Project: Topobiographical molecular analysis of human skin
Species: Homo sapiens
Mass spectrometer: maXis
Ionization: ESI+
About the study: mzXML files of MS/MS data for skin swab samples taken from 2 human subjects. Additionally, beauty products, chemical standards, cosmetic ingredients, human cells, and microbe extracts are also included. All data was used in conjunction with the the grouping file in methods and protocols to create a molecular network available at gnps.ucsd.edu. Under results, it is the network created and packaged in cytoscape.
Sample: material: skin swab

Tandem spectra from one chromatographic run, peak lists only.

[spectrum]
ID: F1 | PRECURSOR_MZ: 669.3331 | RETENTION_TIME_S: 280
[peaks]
pic 110.0722 / 55; pic 110.0931 / 51; pic 111.0401 / 49; pic 124.9910 / 57; pic 141.0723 / 68; pic 151.0742 / 49; pic 154.0777 / 53; pic 159.1056 / 53; pic 166.1025 / 66; pic 169.1021 / 49;
pic 186.1256 / 51; pic 199.1232 / 62; pic 212.1016 / 60; pic 227.1309 / 49; pic 261.1075 / 51; pic 262.1333 / 49; pic 273.0869 / 49; pic 294.1097 / 49; pic 309.1406 / 53; pic 344.1762 / 49;
pic 370.9965 / 53; pic 385.7341 / 57; pic 396.4441 / 55; pic 424.2661 / 66; pic 428.6510 / 57; pic 498.3012 / 57; pic 502.1253 / 70; pic 504.2392 / 53; pic 507.3110 / 55; pic 546.6882 / 51;
pic 547.3253 / 53; pic 554.9332 / 74; pic 589.2925 / 51; pic 609.2538 / 51; pic 661.3883 / 51; pic 667.3061 / 100

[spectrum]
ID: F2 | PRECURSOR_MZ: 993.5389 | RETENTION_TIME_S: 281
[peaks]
pic 105.0293 / 59; pic 120.0834 / 59; pic 129.0715 / 59; pic 138.0613 / 64; pic 143.0722 / 67; pic 144.0587 / 59; pic 145.0699 / 64; pic 151.0767 / 69; pic 153.0774 / 59; pic 161.0577 / 67;
pic 167.0854 / 59; pic 171.1171 / 69; pic 182.1222 / 62; pic 233.1318 / 67; pic 255.1504 / 72; pic 255.1726 / 59; pic 281.1559 / 62; pic 285.1605 / 62; pic 296.2208 / 59; pic 367.1770 / 59;
pic 427.2527 / 59; pic 455.1842 / 69; pic 474.1992 / 59; pic 503.2086 / 59; pic 583.2800 / 59; pic 607.5795 / 82; pic 631.3954 / 59; pic 654.6921 / 72; pic 757.8241 / 77; pic 760.3383 / 64;
pic 787.4163 / 64; pic 905.3922 / 72; pic 943.7567 / 62; pic 945.8283 / 67; pic 989.5262 / 100; pic 991.5730 / 79

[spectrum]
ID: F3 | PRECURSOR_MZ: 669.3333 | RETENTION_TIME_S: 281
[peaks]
pic 95.0483 / 77; pic 105.0924 / 50; pic 117.0741 / 56; pic 141.0724 / 79; pic 145.0668 / 79; pic 147.1125 / 52; pic 150.1008 / 54; pic 154.0777 / 60; pic 159.0756 / 50; pic 168.0943 / 58;
pic 169.1039 / 52; pic 177.0918 / 87; pic 184.0619 / 52; pic 209.0493 / 58; pic 210.1402 / 50; pic 217.1640 / 50; pic 229.1214 / 62; pic 236.0144 / 52; pic 245.1558 / 75; pic 247.1382 / 67;
pic 273.1639 / 60; pic 310.2064 / 56; pic 335.1407 / 52; pic 347.2149 / 62; pic 353.1933 / 67; pic 365.1351 / 100; pic 372.1770 / 75; pic 387.2195 / 58; pic 430.1879 / 52; pic 483.5270 / 52;
pic 496.6517 / 52; pic 554.2217 / 52; pic 561.3260 / 60; pic 611.3786 / 52; pic 635.2330 / 65; pic 665.4289 / 52

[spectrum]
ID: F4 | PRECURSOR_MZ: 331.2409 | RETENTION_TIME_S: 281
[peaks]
pic 105.0338 / 19; pic 106.0385 / 6; pic 107.0870 / 6; pic 119.9270 / 6; pic 127.8681 / 6; pic 139.1093 / 6; pic 145.0579 / 6; pic 148.9266 / 7; pic 149.0602 / 100; pic 149.1309 / 6;
pic 150.0640 / 13; pic 153.0479 / 7; pic 156.1105 / 7; pic 171.1019 / 23; pic 173.1322 / 7; pic 176.9844 / 7; pic 177.0997 / 6; pic 179.1482 / 11; pic 189.1120 / 31; pic 190.1233 / 7;
pic 195.0026 / 7; pic 195.1001 / 7; pic 209.1614 / 8; pic 215.1106 / 6; pic 235.0745 / 6; pic 251.2073 / 7; pic 255.0773 / 7; pic 255.2012 / 6; pic 277.2134 / 10; pic 279.1947 / 30;
pic 286.1820 / 6; pic 289.0867 / 7; pic 293.2070 / 8; pic 294.2042 / 6; pic 315.1865 / 6; pic 316.2889 / 7

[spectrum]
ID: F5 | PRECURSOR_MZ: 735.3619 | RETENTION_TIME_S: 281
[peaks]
pic 111.0464 / 28; pic 129.1076 / 25; pic 131.0896 / 24; pic 155.0665 / 26; pic 185.0829 / 24; pic 197.0246 / 25; pic 212.1104 / 26; pic 217.1259 / 27; pic 250.1761 / 26; pic 300.1965 / 26;
pic 315.2270 / 25; pic 335.1480 / 27; pic 336.0768 / 29; pic 343.8703 / 29; pic 373.1327 / 31; pic 381.6723 / 25; pic 406.2407 / 25; pic 444.2660 / 25; pic 456.2959 / 26; pic 475.2042 / 32;
pic 477.0479 / 25; pic 478.2907 / 26; pic 493.2106 / 37; pic 497.2039 / 31; pic 531.7076 / 28; pic 543.2353 / 37; pic 553.3234 / 25; pic 571.4421 / 25; pic 588.0916 / 31; pic 594.3616 / 26;
pic 647.2285 / 42; pic 691.3050 / 100; pic 692.3123 / 70; pic 714.3029 / 28; pic 715.3119 / 75; pic 732.3864 / 30

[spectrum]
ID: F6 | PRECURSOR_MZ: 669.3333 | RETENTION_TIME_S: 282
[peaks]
pic 95.0846 / 34; pic 99.0431 / 38; pic 105.0333 / 76; pic 105.0679 / 93; pic 143.0914 / 34; pic 154.0777 / 49; pic 155.0880 / 85; pic 161.0929 / 34; pic 169.1010 / 90; pic 171.1245 / 37;
pic 175.1182 / 34; pic 185.1025 / 49; pic 210.0306 / 34; pic 225.0463 / 88; pic 248.1048 / 34; pic 261.1024 / 35; pic 283.0926 / 40; pic 289.1256 / 44; pic 291.1779 / 38; pic 296.1146 / 34;
pic 316.2872 / 100; pic 320.6650 / 35; pic 329.2737 / 40; pic 331.2646 / 34; pic 339.2075 / 37; pic 349.1647 / 46; pic 357.0040 / 40; pic 429.1928 / 60; pic 503.7794 / 35; pic 549.5648 / 37;
pic 591.3309 / 40; pic 609.2530 / 50; pic 610.2640 / 35; pic 637.2990 / 49; pic 656.6161 / 43; pic 666.3880 / 54

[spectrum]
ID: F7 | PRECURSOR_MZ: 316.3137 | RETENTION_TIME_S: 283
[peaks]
pic 94.0624 / 2; pic 95.0844 / 2; pic 105.0341 / 5; pic 112.0750 / 3; pic 123.1198 / 3; pic 149.0598 / 30; pic 150.0641 / 8; pic 197.1903 / 7; pic 214.2184 / 2; pic 250.2525 / 15;
pic 251.2572 / 7; pic 262.2515 / 5; pic 263.2381 / 6; pic 264.2397 / 2; pic 268.2633 / 2; pic 278.2496 / 6; pic 280.2635 / 100; pic 281.2657 / 16; pic 282.2679 / 4; pic 298.2726 / 11;
pic 299.2729 / 5

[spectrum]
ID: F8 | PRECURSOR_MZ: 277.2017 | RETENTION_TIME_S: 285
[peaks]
pic 95.0846 / 47; pic 105.0516 / 55; pic 127.0734 / 53; pic 134.0655 / 55; pic 139.0347 / 62; pic 147.1196 / 47; pic 149.0256 / 60; pic 149.9157 / 53; pic 176.1510 / 70; pic 179.1041 / 47;
pic 183.0813 / 55; pic 195.0398 / 50; pic 197.0664 / 55; pic 206.0674 / 53; pic 208.0845 / 50; pic 215.0857 / 53; pic 221.1165 / 50; pic 230.1320 / 55; pic 233.0517 / 53; pic 233.2278 / 47;
pic 235.1067 / 78; pic 237.0325 / 55; pic 259.1771 / 50; pic 261.1300 / 47; pic 261.1816 / 100; pic 266.0233 / 55; pic 273.0737 / 53; pic 275.0881 / 53; pic 275.1615 / 95

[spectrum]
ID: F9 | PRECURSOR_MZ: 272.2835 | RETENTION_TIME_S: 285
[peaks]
pic 105.0658 / 9; pic 107.0129 / 10; pic 107.0870 / 10; pic 109.1073 / 12; pic 110.1046 / 17; pic 121.1008 / 9; pic 125.0799 / 9; pic 125.0986 / 9; pic 127.1106 / 20; pic 131.1055 / 9;
pic 135.0803 / 9; pic 135.1149 / 9; pic 149.0576 / 9; pic 151.1100 / 12; pic 159.1182 / 12; pic 160.0600 / 11; pic 163.0774 / 9; pic 184.1724 / 10; pic 191.1747 / 9; pic 192.0884 / 9;
pic 211.0778 / 10; pic 215.0712 / 9; pic 215.1353 / 11; pic 217.1346 / 11; pic 228.9903 / 9; pic 232.1693 / 10; pic 233.1580 / 12; pic 236.2404 / 9; pic 237.1488 / 9; pic 237.1828 / 16;
pic 247.0788 / 9; pic 252.1390 / 11; pic 252.2148 / 10; pic 254.2143 / 10; pic 254.2489 / 100; pic 255.2533 / 10

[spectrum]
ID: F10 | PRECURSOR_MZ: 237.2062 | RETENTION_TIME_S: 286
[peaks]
pic 91.0551 / 9; pic 105.0348 / 47; pic 117.0934 / 7; pic 123.0360 / 9; pic 123.0823 / 13; pic 127.1160 / 9; pic 134.9463 / 9; pic 136.1244 / 8; pic 151.1090 / 16; pic 152.0558 / 7;
pic 155.1011 / 10; pic 163.0754 / 100; pic 164.0798 / 14; pic 176.0798 / 11; pic 177.0811 / 8; pic 182.0229 / 9; pic 191.0760 / 8; pic 195.1065 / 7; pic 217.0555 / 8; pic 218.0819 / 10;
pic 219.1713 / 7; pic 228.1157 / 10; pic 235.1753 / 8

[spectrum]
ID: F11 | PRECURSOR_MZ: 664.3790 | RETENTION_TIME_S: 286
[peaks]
pic 99.0847 / 9; pic 109.0634 / 15; pic 111.0441 / 38; pic 113.0562 / 10; pic 115.0542 / 13; pic 117.0711 / 8; pic 137.0632 / 11; pic 155.0706 / 43; pic 156.0765 / 13; pic 173.0821 / 11;
pic 183.1109 / 11; pic 200.0613 / 9; pic 217.1035 / 19; pic 227.1394 / 16; pic 240.1434 / 8; pic 291.1814 / 9; pic 343.1700 / 9; pic 374.9590 / 9; pic 407.2079 / 21; pic 415.2334 / 10;
pic 449.2604 / 8; pic 460.1772 / 9; pic 467.2256 / 22; pic 476.2475 / 11; pic 494.6686 / 9; pic 526.3069 / 9; pic 531.9046 / 9; pic 611.5111 / 10; pic 628.3483 / 8; pic 645.3440 / 13;
pic 645.4206 / 10; pic 649.3071 / 100; pic 649.3893 / 13; pic 650.3106 / 32; pic 651.3107 / 9; pic 661.4373 / 9

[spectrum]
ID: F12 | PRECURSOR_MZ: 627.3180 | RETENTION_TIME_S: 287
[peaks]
pic 105.0693 / 63; pic 107.0842 / 62; pic 128.0705 / 48; pic 137.0772 / 43; pic 143.1058 / 47; pic 151.1085 / 37; pic 155.0727 / 82; pic 155.0962 / 43; pic 156.0733 / 38; pic 166.1256 / 38;
pic 177.1129 / 42; pic 183.0141 / 37; pic 189.1077 / 50; pic 199.1317 / 37; pic 232.0785 / 37; pic 243.1227 / 37; pic 251.0805 / 60; pic 273.1757 / 42; pic 275.1872 / 45; pic 344.1291 / 100;
pic 344.6500 / 45; pic 345.1274 / 43; pic 348.0861 / 38; pic 364.2191 / 40; pic 381.2388 / 38; pic 437.0521 / 40; pic 464.2037 / 38; pic 471.2468 / 40; pic 529.7702 / 43; pic 547.2789 / 38;
pic 555.6409 / 40; pic 590.7464 / 43; pic 610.3615 / 40; pic 611.3787 / 47; pic 620.8290 / 45; pic 625.2446 / 38

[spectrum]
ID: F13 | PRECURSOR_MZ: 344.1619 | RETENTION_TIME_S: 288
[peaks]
pic 91.0573 / 4; pic 100.9931 / 8; pic 105.0331 / 25; pic 106.0371 / 10; pic 109.1045 / 4; pic 111.0434 / 5; pic 127.0777 / 4; pic 141.0205 / 4; pic 145.0158 / 10; pic 155.0690 / 43;
pic 159.0313 / 7; pic 163.0263 / 11; pic 163.0751 / 100; pic 164.0762 / 10; pic 173.0852 / 8; pic 181.0344 / 4; pic 181.0611 / 5; pic 182.0605 / 5; pic 185.0171 / 9; pic 187.1116 / 4;
pic 206.9762 / 4; pic 211.0276 / 5; pic 229.0376 / 4; pic 229.0717 / 5; pic 247.0539 / 6; pic 251.0800 / 57; pic 252.0808 / 8; pic 255.0541 / 9; pic 261.1366 / 7; pic 273.0630 / 22;
pic 280.1168 / 5; pic 291.0741 / 11; pic 292.0790 / 6; pic 309.2130 / 6; pic 339.0722 / 4; pic 341.2159 / 4

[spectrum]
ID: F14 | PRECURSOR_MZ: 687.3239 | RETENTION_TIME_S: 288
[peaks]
pic 97.0999 / 71; pic 123.8534 / 51; pic 131.0828 / 53; pic 133.0637 / 51; pic 133.0844 / 100; pic 143.0844 / 51; pic 169.1038 / 53; pic 171.0484 / 53; pic 173.0721 / 60; pic 192.1436 / 51;
pic 213.1153 / 62; pic 221.1344 / 56; pic 244.1779 / 56; pic 256.1072 / 56; pic 258.1476 / 64; pic 287.3167 / 56; pic 288.0282 / 82; pic 295.1678 / 58; pic 303.1464 / 53; pic 333.2000 / 58;
pic 344.1379 / 100; pic 353.1790 / 51; pic 366.2177 / 69; pic 375.2133 / 53; pic 380.2095 / 51; pic 387.2470 / 53; pic 389.8924 / 80; pic 392.2554 / 51; pic 399.9833 / 76; pic 432.2523 / 51;
pic 449.2422 / 58; pic 465.2753 / 64; pic 469.3024 / 51; pic 516.3386 / 51; pic 519.1797 / 56; pic 534.3011 / 51

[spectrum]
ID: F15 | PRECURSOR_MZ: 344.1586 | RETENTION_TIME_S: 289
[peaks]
pic 105.0340 / 37; pic 106.0370 / 6; pic 107.0891 / 4; pic 109.0983 / 4; pic 113.0605 / 5; pic 128.0548 / 4; pic 133.0959 / 4; pic 136.0805 / 4; pic 137.0028 / 4; pic 145.0173 / 4;
pic 145.0771 / 4; pic 148.0448 / 4; pic 150.0546 / 4; pic 153.0947 / 4; pic 155.0692 / 7; pic 163.0749 / 100; pic 164.0787 / 9; pic 178.9939 / 4; pic 181.0359 / 4; pic 207.0963 / 4;
pic 215.0771 / 4; pic 223.0811 / 5; pic 229.0446 / 4; pic 236.2100 / 4; pic 251.0780 / 8; pic 260.0294 / 4; pic 277.8852 / 4; pic 277.9945 / 4; pic 291.0706 / 4; pic 291.1971 / 5;
pic 304.1261 / 4; pic 307.1780 / 4; pic 309.2133 / 4; pic 310.2205 / 4; pic 325.6798 / 5; pic 326.2864 / 4

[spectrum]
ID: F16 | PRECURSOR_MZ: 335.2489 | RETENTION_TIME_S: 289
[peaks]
pic 91.0570 / 44; pic 105.0334 / 39; pic 119.0768 / 37; pic 126.9284 / 41; pic 133.0982 / 39; pic 135.0804 / 48; pic 137.0563 / 52; pic 147.0595 / 35; pic 147.1174 / 37; pic 149.0592 / 100;
pic 151.0719 / 35; pic 173.1323 / 35; pic 179.1403 / 39; pic 181.0346 / 37; pic 183.0706 / 39; pic 191.1089 / 37; pic 192.1216 / 44; pic 193.0874 / 37; pic 203.0194 / 39; pic 209.1201 / 43;
pic 223.0930 / 41; pic 227.1709 / 37; pic 240.1343 / 43; pic 257.1169 / 41; pic 264.1816 / 43; pic 281.1593 / 39; pic 287.0573 / 41; pic 291.1816 / 37; pic 299.2157 / 39; pic 315.2165 / 37;
pic 316.2928 / 59; pic 317.1974 / 41; pic 318.2524 / 41; pic 333.1311 / 43; pic 333.1597 / 72; pic 333.2060 / 43

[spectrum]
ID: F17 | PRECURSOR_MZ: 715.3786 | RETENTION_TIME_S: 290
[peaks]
pic 109.1003 / 70; pic 121.0965 / 70; pic 123.0802 / 73; pic 143.0842 / 73; pic 147.1004 / 70; pic 156.0842 / 91; pic 169.0934 / 82; pic 187.1119 / 70; pic 229.9934 / 73; pic 231.1255 / 79;
pic 233.1369 / 73; pic 270.2847 / 76; pic 288.2891 / 100; pic 292.1391 / 76; pic 295.0483 / 70; pic 309.1813 / 79; pic 313.6829 / 73; pic 315.1953 / 79; pic 335.2391 / 73; pic 369.2258 / 91;
pic 373.2327 / 76; pic 377.2264 / 85; pic 381.2246 / 76; pic 389.2664 / 85; pic 418.1946 / 76; pic 424.4793 / 76; pic 441.6906 / 88; pic 475.2650 / 76; pic 488.2383 / 97; pic 499.2873 / 79;
pic 521.0206 / 85; pic 521.1613 / 73; pic 522.9056 / 73; pic 641.3664 / 82; pic 657.4167 / 91; pic 712.3725 / 97

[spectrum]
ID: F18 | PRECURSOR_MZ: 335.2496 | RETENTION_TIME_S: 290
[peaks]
pic 107.0418 / 39; pic 121.0637 / 29; pic 122.0632 / 45; pic 123.0824 / 33; pic 123.1243 / 41; pic 135.1243 / 32; pic 150.0653 / 32; pic 151.0084 / 28; pic 151.0610 / 26; pic 167.1086 / 30;
pic 180.1475 / 30; pic 180.9944 / 28; pic 185.1046 / 32; pic 191.1528 / 29; pic 199.0251 / 32; pic 204.1570 / 35; pic 215.1287 / 28; pic 223.0960 / 29; pic 243.8581 / 28; pic 257.1519 / 32;
pic 266.1597 / 32; pic 275.1906 / 28; pic 277.1797 / 29; pic 295.0347 / 30; pic 303.0868 / 38; pic 316.1950 / 28; pic 316.2924 / 25; pic 317.2176 / 54; pic 317.2849 / 29; pic 318.2169 / 38;
pic 319.1895 / 28; pic 333.1701 / 29; pic 333.2055 / 100

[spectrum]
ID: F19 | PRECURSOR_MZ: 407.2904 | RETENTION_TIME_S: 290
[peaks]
pic 93.0440 / 11; pic 93.0676 / 12; pic 121.0394 / 64; pic 122.0392 / 11; pic 130.0672 / 13; pic 148.9655 / 11; pic 150.0595 / 11; pic 165.1227 / 11; pic 189.1187 / 11; pic 195.0066 / 11;
pic 203.0478 / 15; pic 215.1034 / 11; pic 227.0600 / 15; pic 227.1829 / 11; pic 238.0960 / 11; pic 238.1205 / 12; pic 252.1392 / 13; pic 256.8077 / 11; pic 257.1806 / 11; pic 290.1647 / 14;
pic 293.2037 / 12; pic 306.1648 / 13; pic 307.1989 / 12; pic 322.1793 / 18; pic 343.2144 / 12; pic 365.1540 / 19; pic 371.1499 / 12; pic 373.2288 / 11; pic 385.2035 / 11; pic 389.2428 / 100;
pic 390.2415 / 39; pic 391.1930 / 13; pic 392.2475 / 11; pic 405.1872 / 32; pic 405.2303 / 17; pic 405.3093 / 13

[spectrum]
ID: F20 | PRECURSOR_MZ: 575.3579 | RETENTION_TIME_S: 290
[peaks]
pic 122.0457 / 8; pic 125.0953 / 16; pic 132.0817 / 8; pic 177.1103 / 8; pic 183.0653 / 8; pic 183.0922 / 9; pic 208.0101 / 8; pic 213.1111 / 9; pic 227.1281 / 29; pic 250.1857 / 8;
pic 253.1611 / 13; pic 261.1110 / 35; pic 315.2342 / 12; pic 326.6744 / 8; pic 335.1837 / 8; pic 335.2223 / 16; pic 337.1036 / 100; pic 337.1675 / 11; pic 338.1089 / 21; pic 339.2126 / 10;
pic 365.1374 / 15; pic 366.1409 / 9; pic 369.1958 / 9; pic 370.1968 / 14; pic 387.1989 / 20; pic 397.2244 / 10; pic 401.2210 / 29; pic 407.7586 / 8; pic 415.2285 / 25; pic 425.2334 / 9;
pic 539.2803 / 29; pic 539.3398 / 11; pic 557.3033 / 19; pic 573.3051 / 14; pic 573.4021 / 8; pic 575.3541 / 24

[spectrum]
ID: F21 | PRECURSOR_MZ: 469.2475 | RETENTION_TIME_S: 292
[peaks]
pic 105.0698 / 33; pic 107.0911 / 22; pic 109.0654 / 22; pic 109.0982 / 23; pic 119.0858 / 45; pic 125.0599 / 23; pic 125.0948 / 29; pic 126.1116 / 21; pic 147.1159 / 32; pic 152.0558 / 27;
pic 184.0916 / 21; pic 200.0670 / 20; pic 215.0567 / 24; pic 227.0420 / 26; pic 232.0998 / 20; pic 255.1472 / 22; pic 259.0972 / 21; pic 261.1106 / 75; pic 280.1334 / 24; pic 280.1633 / 22;
pic 313.1443 / 24; pic 333.1165 / 26; pic 334.2185 / 25; pic 341.1952 / 24; pic 349.1627 / 32; pic 350.1590 / 21; pic 351.2180 / 21; pic 353.1715 / 26; pic 389.2096 / 21; pic 409.1873 / 100;
pic 410.1864 / 50; pic 416.3507 / 21; pic 452.3548 / 21; pic 453.2422 / 21; pic 467.0782 / 23; pic 467.2785 / 56

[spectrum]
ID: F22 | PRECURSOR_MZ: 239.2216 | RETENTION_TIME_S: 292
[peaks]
pic 105.0335 / 46; pic 109.1003 / 10; pic 117.0913 / 5; pic 123.0779 / 5; pic 125.1000 / 5; pic 134.1024 / 5; pic 135.1150 / 10; pic 145.0652 / 6; pic 152.0583 / 6; pic 157.0584 / 5;
pic 161.0981 / 6; pic 163.0758 / 100; pic 164.0748 / 8; pic 177.1288 / 5; pic 178.1251 / 6; pic 184.0268 / 6; pic 186.0905 / 7; pic 193.1260 / 5; pic 197.0637 / 6; pic 201.2076 / 5;
pic 203.1752 / 10; pic 204.1813 / 6; pic 207.1163 / 6; pic 211.2050 / 15; pic 212.2114 / 5; pic 222.1881 / 6; pic 232.0664 / 5

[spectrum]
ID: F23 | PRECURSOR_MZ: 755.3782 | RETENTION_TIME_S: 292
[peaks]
pic 105.0680 / 45; pic 129.0683 / 34; pic 131.0818 / 58; pic 135.0850 / 39; pic 139.0738 / 34; pic 143.0885 / 61; pic 149.0941 / 34; pic 153.0700 / 44; pic 160.0827 / 38; pic 161.0976 / 44;
pic 165.0664 / 34; pic 167.0865 / 45; pic 169.0960 / 34; pic 173.0930 / 48; pic 178.0752 / 37; pic 183.1298 / 37; pic 190.1124 / 34; pic 195.1148 / 100; pic 196.1020 / 37; pic 206.1175 / 45;
pic 210.0970 / 34; pic 223.1494 / 37; pic 229.1258 / 49; pic 235.1386 / 44; pic 311.7000 / 37; pic 313.1830 / 72; pic 316.2773 / 66; pic 335.1705 / 34; pic 365.1379 / 39; pic 425.5080 / 38;
pic 446.2946 / 37; pic 447.1098 / 46; pic 465.2753 / 38; pic 481.2433 / 38; pic 583.7988 / 38; pic 631.3456 / 35

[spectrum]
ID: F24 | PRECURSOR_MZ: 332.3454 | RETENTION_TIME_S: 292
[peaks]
pic 95.0866 / 7; pic 105.0325 / 52; pic 106.0362 / 7; pic 109.1045 / 7; pic 120.9117 / 8; pic 123.1110 / 7; pic 138.0940 / 7; pic 141.1257 / 7; pic 149.0593 / 100; pic 150.0623 / 18;
pic 151.0768 / 6; pic 155.1100 / 13; pic 165.0843 / 6; pic 169.1037 / 7; pic 173.1182 / 12; pic 186.0932 / 6; pic 188.1274 / 6; pic 189.1241 / 16; pic 194.9983 / 7; pic 196.9968 / 6;
pic 199.0559 / 6; pic 212.1596 / 6; pic 219.0490 / 7; pic 223.1004 / 7; pic 229.1228 / 7; pic 233.0555 / 7; pic 234.1001 / 7; pic 257.0722 / 6; pic 262.2236 / 7; pic 266.2213 / 6;
pic 269.2076 / 7; pic 270.2821 / 16; pic 278.1536 / 7; pic 279.2350 / 13; pic 288.2340 / 7; pic 330.2250 / 12

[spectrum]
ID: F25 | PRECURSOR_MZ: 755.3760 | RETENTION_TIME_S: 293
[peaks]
pic 91.0532 / 53; pic 95.0498 / 34; pic 105.0692 / 41; pic 117.0698 / 40; pic 123.0801 / 37; pic 129.0674 / 100; pic 133.0683 / 35; pic 143.0867 / 36; pic 145.1020 / 48; pic 146.1086 / 34;
pic 153.0676 / 47; pic 157.0858 / 34; pic 196.1219 / 42; pic 198.0894 / 31; pic 207.1134 / 33; pic 210.1402 / 46; pic 252.1518 / 33; pic 253.1566 / 64; pic 273.1626 / 54; pic 315.1847 / 36;
pic 343.1907 / 52; pic 359.1825 / 33; pic 365.1429 / 37; pic 367.2282 / 40; pic 369.1608 / 34; pic 395.1891 / 51; pic 396.1989 / 33; pic 455.2037 / 35; pic 461.1759 / 36; pic 499.3316 / 39;
pic 506.6756 / 39; pic 690.0602 / 37; pic 695.3000 / 39; pic 723.7514 / 51; pic 752.3734 / 39; pic 753.4241 / 34

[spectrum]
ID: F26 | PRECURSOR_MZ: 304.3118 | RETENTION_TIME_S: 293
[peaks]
pic 105.0721 / 90; pic 115.0522 / 63; pic 121.0986 / 67; pic 137.0599 / 80; pic 138.0613 / 80; pic 150.8276 / 77; pic 163.1105 / 70; pic 171.0172 / 73; pic 189.1186 / 100; pic 191.1060 / 63;
pic 198.1033 / 70; pic 202.8551 / 63; pic 205.0784 / 70; pic 209.8723 / 63; pic 221.1136 / 77; pic 222.1201 / 73; pic 227.1214 / 57; pic 242.1596 / 77; pic 256.2682 / 90; pic 259.0876 / 63;
pic 263.1807 / 63; pic 285.2847 / 67; pic 286.2704 / 70; pic 289.0886 / 77; pic 289.1780 / 70; pic 298.1607 / 83; pic 301.1101 / 80

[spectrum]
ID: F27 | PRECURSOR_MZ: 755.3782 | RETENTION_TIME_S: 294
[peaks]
pic 89.0515 / 43; pic 91.0533 / 44; pic 93.0715 / 44; pic 107.0459 / 40; pic 107.0850 / 68; pic 117.0675 / 63; pic 120.0943 / 41; pic 131.0860 / 48; pic 144.0898 / 56; pic 155.0839 / 59;
pic 166.0956 / 44; pic 167.0845 / 100; pic 183.1176 / 63; pic 185.1056 / 46; pic 195.1176 / 97; pic 213.1234 / 60; pic 238.1512 / 70; pic 241.1490 / 44; pic 253.1584 / 79; pic 254.1621 / 60;
pic 289.1620 / 46; pic 293.1765 / 44; pic 299.1298 / 41; pic 335.1571 / 56; pic 339.8892 / 54; pic 371.2151 / 43; pic 399.2521 / 41; pic 470.7853 / 41; pic 475.1090 / 49; pic 495.5006 / 51;
pic 546.3122 / 43; pic 599.2690 / 41; pic 696.7355 / 46; pic 752.3566 / 68; pic 753.2803 / 70; pic 753.4623 / 70

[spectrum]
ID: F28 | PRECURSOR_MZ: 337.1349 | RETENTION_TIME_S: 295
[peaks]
pic 95.0847 / 14; pic 106.0403 / 14; pic 107.0500 / 15; pic 111.0821 / 17; pic 125.0948 / 15; pic 139.0677 / 16; pic 141.0724 / 18; pic 150.0668 / 14; pic 151.0719 / 18; pic 155.0641 / 15;
pic 161.1411 / 16; pic 177.0416 / 16; pic 179.1110 / 16; pic 182.9936 / 16; pic 202.1055 / 18; pic 203.1129 / 20; pic 209.0695 / 14; pic 213.1687 / 17; pic 229.9995 / 15; pic 235.9717 / 14;
pic 237.1123 / 18; pic 271.0899 / 15; pic 273.1627 / 16; pic 273.2613 / 21; pic 279.2025 / 14; pic 285.2177 / 16; pic 292.1901 / 15; pic 296.2612 / 17; pic 303.0869 / 17; pic 303.1700 / 16;
pic 304.2198 / 16; pic 319.0652 / 18; pic 319.1954 / 16; pic 335.1481 / 15; pic 335.1771 / 28; pic 335.2183 / 100

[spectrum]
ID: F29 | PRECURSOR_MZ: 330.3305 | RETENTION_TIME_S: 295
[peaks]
pic 93.0715 / 6; pic 97.0627 / 6; pic 98.9812 / 5; pic 99.0828 / 7; pic 101.0557 / 5; pic 105.0344 / 22; pic 107.0870 / 5; pic 120.9281 / 5; pic 124.0814 / 6; pic 126.0223 / 6;
pic 139.0795 / 5; pic 141.0843 / 5; pic 144.0850 / 5; pic 148.1223 / 6; pic 149.0595 / 100; pic 150.0643 / 10; pic 153.1282 / 6; pic 155.1048 / 5; pic 155.1458 / 5; pic 178.9900 / 6;
pic 183.1352 / 6; pic 195.0020 / 7; pic 203.1498 / 6; pic 213.0990 / 5; pic 223.0901 / 6; pic 227.0541 / 5; pic 227.1200 / 5; pic 241.0657 / 6; pic 242.1473 / 7; pic 250.0631 / 5;
pic 275.2038 / 6; pic 279.2335 / 7; pic 293.0491 / 6; pic 295.1987 / 5; pic 314.2959 / 6; pic 318.1425 / 7

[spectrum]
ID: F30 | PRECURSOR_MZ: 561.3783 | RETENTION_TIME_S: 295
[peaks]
pic 107.0850 / 14; pic 117.0699 / 12; pic 125.0962 / 12; pic 129.0904 / 16; pic 153.0905 / 13; pic 205.0814 / 17; pic 209.1501 / 12; pic 213.1113 / 21; pic 227.1272 / 39; pic 231.1210 / 20;
pic 245.1357 / 26; pic 261.1073 / 12; pic 323.1340 / 19; pic 324.1209 / 12; pic 337.1010 / 14; pic 355.2131 / 30; pic 356.2112 / 14; pic 369.2278 / 30; pic 370.2327 / 21; pic 373.2231 / 100;
pic 374.2262 / 34; pic 375.2464 / 12; pic 383.2090 / 16; pic 387.2420 / 34; pic 388.2368 / 12; pic 389.2416 / 12; pic 401.2141 / 35; pic 402.2227 / 12; pic 415.2353 / 52; pic 525.3038 / 81;
pic 526.3101 / 19; pic 527.3092 / 14; pic 543.3196 / 98; pic 543.3884 / 14; pic 544.3160 / 39; pic 559.3217 / 24

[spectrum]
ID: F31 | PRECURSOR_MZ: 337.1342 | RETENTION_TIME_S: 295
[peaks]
pic 95.0828 / 16; pic 105.0660 / 15; pic 107.0830 / 12; pic 113.0986 / 16; pic 123.0802 / 13; pic 133.1074 / 14; pic 143.1059 / 15; pic 149.0578 / 15; pic 152.0804 / 12; pic 155.1062 / 13;
pic 157.0934 / 13; pic 168.1151 / 13; pic 193.0902 / 15; pic 207.0993 / 17; pic 211.0933 / 22; pic 220.1333 / 12; pic 223.1346 / 13; pic 225.0573 / 13; pic 229.0688 / 12; pic 230.1051 / 18;
pic 233.1734 / 14; pic 245.1296 / 15; pic 257.9784 / 13; pic 258.2020 / 12; pic 275.1985 / 14; pic 277.2000 / 14; pic 286.2091 / 13; pic 291.2156 / 16; pic 293.1357 / 12; pic 297.2039 / 26;
pic 303.1533 / 15; pic 319.1481 / 14; pic 320.2312 / 15; pic 321.1668 / 33; pic 321.2383 / 16; pic 335.2202 / 100

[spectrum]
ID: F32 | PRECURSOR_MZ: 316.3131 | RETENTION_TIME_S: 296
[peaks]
pic 95.0168 / 4; pic 103.0537 / 4; pic 105.0337 / 24; pic 109.1043 / 4; pic 111.1177 / 4; pic 121.0993 / 6; pic 122.0632 / 4; pic 122.0999 / 4; pic 123.0845 / 5; pic 125.0940 / 7;
pic 125.1311 / 4; pic 137.1324 / 7; pic 147.1225 / 4; pic 149.0598 / 100; pic 150.0627 / 13; pic 156.1801 / 4; pic 164.0539 / 5; pic 171.1049 / 7; pic 181.0827 / 4; pic 187.1252 / 5;
pic 189.0885 / 4; pic 189.1122 / 8; pic 207.2090 / 4; pic 217.1980 / 4; pic 225.1109 / 4; pic 245.2309 / 6; pic 250.2527 / 7; pic 254.2463 / 10; pic 268.2685 / 6; pic 280.1367 / 4;
pic 280.1833 / 5; pic 280.2627 / 60; pic 281.2664 / 10; pic 285.1169 / 4; pic 298.2740 / 59; pic 299.2789 / 13

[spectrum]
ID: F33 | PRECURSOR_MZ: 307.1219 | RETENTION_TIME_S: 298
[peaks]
pic 107.0808 / 39; pic 119.0421 / 45; pic 119.0845 / 46; pic 121.1030 / 80; pic 122.1071 / 46; pic 127.0847 / 38; pic 132.9628 / 38; pic 133.1004 / 55; pic 147.1197 / 46; pic 151.0727 / 52;
pic 151.1115 / 38; pic 152.0754 / 39; pic 153.0946 / 77; pic 165.1252 / 39; pic 165.9232 / 41; pic 177.0891 / 38; pic 180.1128 / 46; pic 180.1475 / 41; pic 195.0982 / 45; pic 204.1086 / 38;
pic 205.1154 / 39; pic 215.1441 / 45; pic 221.0900 / 38; pic 230.1079 / 48; pic 241.1088 / 38; pic 248.1801 / 39; pic 257.9304 / 39; pic 261.0658 / 52; pic 263.1645 / 41; pic 267.8717 / 43;
pic 271.1646 / 39; pic 274.2546 / 43; pic 277.1092 / 43; pic 289.1733 / 91; pic 292.2648 / 100; pic 305.1724 / 68

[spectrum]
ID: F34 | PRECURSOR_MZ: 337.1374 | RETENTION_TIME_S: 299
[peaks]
pic 107.0870 / 23; pic 117.0010 / 23; pic 117.0720 / 24; pic 121.0964 / 23; pic 123.1132 / 33; pic 132.1388 / 24; pic 135.1127 / 23; pic 137.1331 / 29; pic 161.1359 / 25; pic 163.0717 / 75;
pic 167.1085 / 26; pic 173.1087 / 32; pic 176.1195 / 23; pic 193.0597 / 31; pic 196.0881 / 25; pic 197.1181 / 23; pic 202.1676 / 35; pic 207.0848 / 31; pic 209.1298 / 32; pic 214.0752 / 27;
pic 217.1259 / 25; pic 217.1576 / 26; pic 221.0959 / 32; pic 222.1259 / 25; pic 234.1153 / 27; pic 259.2060 / 24; pic 262.2172 / 23; pic 266.0786 / 24; pic 275.1674 / 24; pic 289.0886 / 26;
pic 291.1476 / 30; pic 302.1923 / 24; pic 303.1906 / 25; pic 313.0775 / 32; pic 320.2097 / 27; pic 335.2162 / 100

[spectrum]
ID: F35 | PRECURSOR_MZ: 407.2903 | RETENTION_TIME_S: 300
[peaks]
pic 95.0839 / 9; pic 99.0431 / 9; pic 121.0404 / 17; pic 121.1030 / 10; pic 122.0434 / 8; pic 139.0437 / 9; pic 139.0817 / 9; pic 156.1130 / 8; pic 157.0958 / 13; pic 160.9845 / 9;
pic 173.1270 / 9; pic 185.1289 / 9; pic 195.0982 / 15; pic 204.9389 / 9; pic 206.0875 / 9; pic 212.1017 / 12; pic 235.1294 / 10; pic 239.1586 / 13; pic 245.2260 / 12; pic 255.1694 / 9;
pic 261.1483 / 10; pic 267.0848 / 10; pic 273.1034 / 10; pic 275.2169 / 10; pic 278.1138 / 12; pic 306.0603 / 9; pic 317.1112 / 10; pic 323.1443 / 9; pic 337.1857 / 9; pic 345.2099 / 9;
pic 375.2171 / 9; pic 389.2435 / 100; pic 390.2464 / 14; pic 391.2389 / 13; pic 405.2238 / 19; pic 405.2545 / 11

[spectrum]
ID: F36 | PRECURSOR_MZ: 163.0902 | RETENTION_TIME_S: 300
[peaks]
pic 101.0337 / 6; pic 104.0616 / 7; pic 105.0337 / 100; pic 106.0362 / 20; pic 107.0212 / 7; pic 130.0445 / 7; pic 141.0677 / 7; pic 145.0098 / 5

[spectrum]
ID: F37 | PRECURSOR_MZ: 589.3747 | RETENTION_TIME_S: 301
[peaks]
pic 97.0996 / 8; pic 107.0839 / 11; pic 109.1023 / 12; pic 111.0830 / 8; pic 125.0962 / 19; pic 143.1128 / 10; pic 153.0906 / 13; pic 157.0830 / 9; pic 171.1012 / 12; pic 189.1094 / 9;
pic 213.1115 / 48; pic 214.1158 / 9; pic 215.1207 / 9; pic 227.1282 / 75; pic 228.1331 / 16; pic 335.1939 / 8; pic 365.2003 / 11; pic 383.2067 / 44; pic 384.2069 / 17; pic 397.2233 / 46;
pic 398.2253 / 13; pic 399.2362 / 13; pic 401.2156 / 100; pic 402.2190 / 35; pic 403.2241 / 13; pic 415.2322 / 65; pic 416.2379 / 14; pic 443.2125 / 8; pic 535.2882 / 8; pic 536.2899 / 8;
pic 553.3001 / 59; pic 554.3008 / 24; pic 555.3152 / 8; pic 571.3106 / 62; pic 572.3133 / 44; pic 573.3343 / 7

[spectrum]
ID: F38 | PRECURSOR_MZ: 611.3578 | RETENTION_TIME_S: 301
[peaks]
pic 133.0980 / 43; pic 141.0594 / 45; pic 143.0815 / 43; pic 144.0896 / 38; pic 187.0816 / 43; pic 211.0778 / 40; pic 215.0711 / 47; pic 227.0569 / 40; pic 238.1510 / 40; pic 249.0954 / 40;
pic 261.1910 / 45; pic 267.1550 / 67; pic 293.2137 / 38; pic 294.1438 / 37; pic 298.1640 / 40; pic 309.1741 / 42; pic 329.1799 / 50; pic 333.2143 / 37; pic 334.2312 / 38; pic 338.0988 / 38;
pic 371.0194 / 38; pic 374.2240 / 43; pic 384.6883 / 38; pic 394.2422 / 37; pic 409.1848 / 43; pic 458.7835 / 40; pic 490.7188 / 47; pic 546.2280 / 38; pic 550.7539 / 38; pic 555.3219 / 65;
pic 577.3790 / 48; pic 578.3827 / 42; pic 594.3726 / 37; pic 596.3239 / 38; pic 609.3203 / 100; pic 609.4037 / 37

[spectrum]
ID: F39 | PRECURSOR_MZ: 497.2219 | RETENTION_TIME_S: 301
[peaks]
pic 105.0679 / 18; pic 127.0756 / 20; pic 155.1085 / 18; pic 172.1212 / 18; pic 173.1531 / 19; pic 197.0497 / 21; pic 205.1665 / 19; pic 211.1298 / 20; pic 225.1674 / 24; pic 231.0528 / 21;
pic 237.1365 / 20; pic 243.1195 / 20; pic 245.1574 / 28; pic 261.1086 / 100; pic 279.1989 / 19; pic 283.1506 / 25; pic 295.1590 / 30; pic 303.2008 / 19; pic 306.1436 / 22; pic 315.1484 / 19;
pic 315.1915 / 21; pic 318.0252 / 20; pic 339.1891 / 19; pic 361.2182 / 19; pic 361.2766 / 23; pic 365.1376 / 27; pic 382.2705 / 20; pic 409.3175 / 19; pic 435.2125 / 21; pic 442.2462 / 21;
pic 445.2979 / 36; pic 446.2985 / 20; pic 461.3251 / 36; pic 479.3001 / 24; pic 494.2920 / 22; pic 495.2568 / 19

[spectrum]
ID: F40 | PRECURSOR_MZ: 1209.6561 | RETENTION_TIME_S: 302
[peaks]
pic 123.0822 / 53; pic 155.0667 / 100; pic 173.0799 / 46; pic 174.0935 / 49; pic 195.1119 / 46; pic 199.1034 / 46; pic 241.0685 / 49; pic 269.0768 / 63; pic 274.1458 / 65; pic 275.2002 / 46;
pic 286.9862 / 46; pic 294.1335 / 46; pic 345.2096 / 49; pic 375.1398 / 46; pic 381.2643 / 53; pic 389.1778 / 51; pic 409.2128 / 51; pic 433.1967 / 51; pic 434.2051 / 60; pic 447.2144 / 49;
pic 473.2000 / 70; pic 484.2133 / 53; pic 489.2047 / 49; pic 504.1274 / 46; pic 543.2399 / 46; pic 614.2869 / 81; pic 614.3707 / 63; pic 748.4171 / 58; pic 777.3889 / 49; pic 905.3943 / 58;
pic 998.9609 / 49; pic 1018.9231 / 56; pic 1135.7297 / 53; pic 1205.2386 / 51; pic 1205.6047 / 51; pic 1206.6167 / 63
